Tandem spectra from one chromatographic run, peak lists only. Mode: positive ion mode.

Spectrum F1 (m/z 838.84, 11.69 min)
90.98(24), 158.96(135), 226.90(27), 226.95(999), 227.96(36), 228.95(26), 265.96(63), 294.94(122), 362.93(429), 363.93(32), 430.91(279), 431.91(27), 498.90(83), 566.89(46).

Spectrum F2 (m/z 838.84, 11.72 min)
90.98(51), 158.96(128), 226.95(999), 227.95(42), 265.96(78), 294.94(119), 362.93(431), 363.93(37), 364.93(19), 430.86(20), 430.91(304), 431.92(24), 498.90(106), 566.89(54).

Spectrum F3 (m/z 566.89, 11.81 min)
90.98(271), 129.99(14), 158.96(670), 159.97(15), 226.95(999), 227.96(35), 228.95(14), 265.96(16), 294.94(16), 362.93(35).

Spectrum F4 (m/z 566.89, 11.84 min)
90.98(262), 129.99(14), 158.96(616), 159.97(12), 226.95(999), 227.95(35), 228.96(19), 265.96(11), 294.94(30), 362.93(39).

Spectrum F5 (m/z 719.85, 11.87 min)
90.97(66), 107.97(40), 129.99(70), 158.96(235), 226.95(999), 242.92(62), 243.94(260), 265.96(59), 294.94(43), 311.93(60), 362.93(97), 379.91(63), 398.88(47), 430.91(44).

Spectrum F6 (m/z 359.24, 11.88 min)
90.98(999), 158.96(508), 226.96(216), 359.20(52), 359.24(335).

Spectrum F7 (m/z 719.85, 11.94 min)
90.98(137), 158.96(240), 226.95(999), 227.96(54), 242.93(111), 243.94(169), 265.97(50), 294.93(47), 311.92(48), 362.92(67), 379.91(71), 420.86(54), 430.92(80), 466.87(47).

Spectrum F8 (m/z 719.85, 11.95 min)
90.98(73), 107.97(98), 158.96(387), 175.95(44), 226.95(999), 227.95(43), 242.93(170), 243.94(262), 265.96(58), 311.93(69), 362.93(145), 379.91(89), 447.90(76).

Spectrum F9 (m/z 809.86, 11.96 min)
90.98(102), 129.99(87), 158.96(140), 226.95(999), 265.96(869), 266.96(85), 268.96(46), 294.94(83), 333.95(47), 362.93(141), 401.94(223), 430.91(91), 469.92(120).

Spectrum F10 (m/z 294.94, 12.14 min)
90.98(999), 158.96(386), 226.95(50).

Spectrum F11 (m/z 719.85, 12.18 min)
90.98(75), 107.96(78), 158.96(416), 184.07(46), 226.95(999), 242.92(71), 243.94(300), 294.94(69), 311.93(41), 330.89(48), 362.93(72), 379.92(59), 398.87(50), 447.90(87).

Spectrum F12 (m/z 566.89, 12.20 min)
90.98(186), 158.96(561), 159.97(17), 226.95(999), 227.96(39), 228.96(16), 294.94(25), 362.93(28), 430.91(13).

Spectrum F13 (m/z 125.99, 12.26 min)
57.94(39), 84.96(999), 102.97(163), 120.98(105).

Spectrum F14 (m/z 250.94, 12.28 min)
84.96(999), 102.97(172), 128.90(142), 146.90(136), 156.89(206), 158.93(523), 164.92(220), 174.90(425), 176.94(304), 182.93(132), 192.91(464), 194.95(136), 200.94(207), 210.92(360).

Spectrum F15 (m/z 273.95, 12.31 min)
84.96(999), 128.90(171), 156.89(243), 158.93(534), 164.92(203), 174.90(844), 176.94(481), 192.91(910), 194.95(409), 210.92(577), 214.92(203), 228.93(168), 232.93(271), 250.94(394).

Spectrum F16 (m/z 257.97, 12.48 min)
84.96(62), 158.93(128), 176.94(39), 194.95(57), 198.93(109), 200.93(32), 216.94(207), 230.93(51), 234.95(999), 235.95(135), 236.95(135), 248.94(45), 252.96(400), 254.95(57).

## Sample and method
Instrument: impact
Run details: blank or medium control
Method: C18 RP-UHPLC positive maXis Impact
